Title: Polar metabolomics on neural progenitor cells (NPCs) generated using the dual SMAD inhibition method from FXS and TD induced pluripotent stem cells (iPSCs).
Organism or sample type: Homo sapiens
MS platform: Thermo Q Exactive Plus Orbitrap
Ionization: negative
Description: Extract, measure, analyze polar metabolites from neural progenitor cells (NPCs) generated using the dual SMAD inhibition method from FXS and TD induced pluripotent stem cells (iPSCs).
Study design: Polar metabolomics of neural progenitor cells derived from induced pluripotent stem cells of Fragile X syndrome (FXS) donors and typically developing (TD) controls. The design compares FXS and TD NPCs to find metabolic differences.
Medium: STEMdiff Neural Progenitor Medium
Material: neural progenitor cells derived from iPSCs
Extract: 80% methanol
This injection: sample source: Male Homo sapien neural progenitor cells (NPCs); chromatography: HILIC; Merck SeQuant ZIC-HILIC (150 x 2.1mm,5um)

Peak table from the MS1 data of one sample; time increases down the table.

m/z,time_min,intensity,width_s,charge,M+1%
119.024,6.36,1.4e6,34,-,-
135.030,6.36,1.4e6,17,-,-
214.073,6.36,1.3e6,24,-,-
190.073,6.36,1.3e6,24,-,-
133.040,6.36,1.3e6,34,-,-
161.082,6.36,1.3e6,24,-,-
117.020,6.36,1.2e6,6,-,-
115.014,6.36,1.2e6,6,-,-
166.061,6.36,1.2e6,24,-,-
201.078,6.36,1.2e6,34,-,-
160.062,6.36,1.2e6,11,-,-
191.057,6.36,1.1e6,24,-,-
96.008,6.36,1.1e6,23,-,-
139.050,6.36,1.1e6,23,-,-
120.019,6.36,1.1e6,17,-,-
188.057,6.36,1.1e6,17,-,-
165.077,6.36,1.1e6,34,-,-
113.034,6.36,1.1e6,23,-,-
185.082,6.36,1.1e6,34,-,-
178.061,6.36,1.0e6,24,-,-
98.035,6.36,1.0e6,7,-,-
76.003,6.36,9.9e5,6,-,-
179.057,6.36,9.9e5,16,-,-
174.078,6.36,9.7e5,24,-,-
205.073,6.36,9.6e5,17,-,-
140.045,6.36,9.6e5,24,-,-
135.066,6.36,9.6e5,17,-,-
147.030,6.36,9.5e5,23,-,-
104.024,6.36,9.3e5,7,-,-
174.066,6.36,9.0e5,26,-,-
212.094,6.36,8.9e5,34,-,-
196.062,6.36,8.8e5,34,-,-
176.046,6.36,8.8e5,17,-,-
162.078,6.36,8.8e5,20,-,-
169.051,6.36,8.5e5,17,-,-
164.082,6.36,8.5e5,34,-,-
200.057,6.36,8.5e5,24,-,-
204.088,6.36,8.4e5,24,-,-
151.050,6.36,8.3e5,17,-,-
151.061,6.36,8.2e5,17,-,-
137.046,6.36,8.2e5,6,-,-
156.056,6.36,8.1e5,34,-,-
158.071,6.36,7.7e5,34,-,-
76.987,6.36,7.5e5,7,-,-
199.073,6.36,7.4e5,17,-,-
199.062,6.36,7.3e5,17,-,-
97.003,6.36,7.3e5,7,-,-
110.023,6.36,7.2e5,26,-,-
177.041,6.36,7.2e5,23,-,-
193.072,6.36,7.2e5,24,-,-
243.100,6.36,7.1e5,5,-,-
135.019,6.36,7.0e5,34,-,-
142.040,6.36,7.0e5,26,-,-
112.039,6.36,6.7e5,7,-,-
162.030,6.36,6.6e5,23,-,-
176.057,6.36,6.5e5,17,-,-
119.035,6.36,6.3e5,7,-,-
176.082,6.36,6.2e5,34,-,-
218.068,6.36,6.2e5,24,-,-
84.019,6.36,6.2e5,7,-,-
168.041,6.36,6.1e5,11,-,-
203.057,6.36,6.0e5,23,-,-
232.084,6.36,5.9e5,5,-,-
188.093,6.36,5.9e5,23,-,-
180.077,6.36,5.9e5,23,-,-
185.046,6.36,5.7e5,17,-,-
164.057,6.36,5.6e5,6,-,-
118.003,6.36,5.5e5,17,-,-
154.061,6.36,5.4e5,23,-,-
242.105,6.36,5.4e5,5,-,-
94.040,6.36,5.4e5,23,-,-
123.030,6.36,5.3e5,7,-,-
217.073,6.36,5.3e5,17,-,-
153.030,6.36,4.8e5,23,-,-
165.041,6.36,4.8e5,24,-,-
141.029,6.36,4.8e5,17,-,-
218.104,6.36,4.7e5,26,-,-
100.998,6.36,4.7e5,6,-,-
178.072,6.36,4.7e5,7,-,-
180.041,6.36,4.7e5,16,-,-
252.100,6.36,4.6e5,4,1,4
79.029,6.36,4.5e5,9,-,-
124.014,6.36,4.5e5,6,-,-
117.045,6.36,4.4e5,34,-,-
182.056,6.36,4.2e5,23,-,-
100.003,6.36,4.2e5,26,-,-
189.041,6.36,4.2e5,34,-,-
129.029,6.36,4.1e5,7,-,-
251.105,6.36,4.0e5,4,-,-
155.045,6.36,4.0e5,26,-,-
212.057,6.36,3.9e5,24,-,-
127.014,6.36,3.9e5,7,-,-
206.068,6.36,3.9e5,17,-,-
227.068,6.36,3.9e5,4,-,-
187.098,6.36,3.9e5,16,-,-
139.014,6.36,3.9e5,11,-,-
192.077,6.36,3.9e5,21,-,-
207.088,6.36,3.8e5,17,-,-
215.068,6.36,3.8e5,17,-,-
168.077,6.36,3.8e5,11,-,-
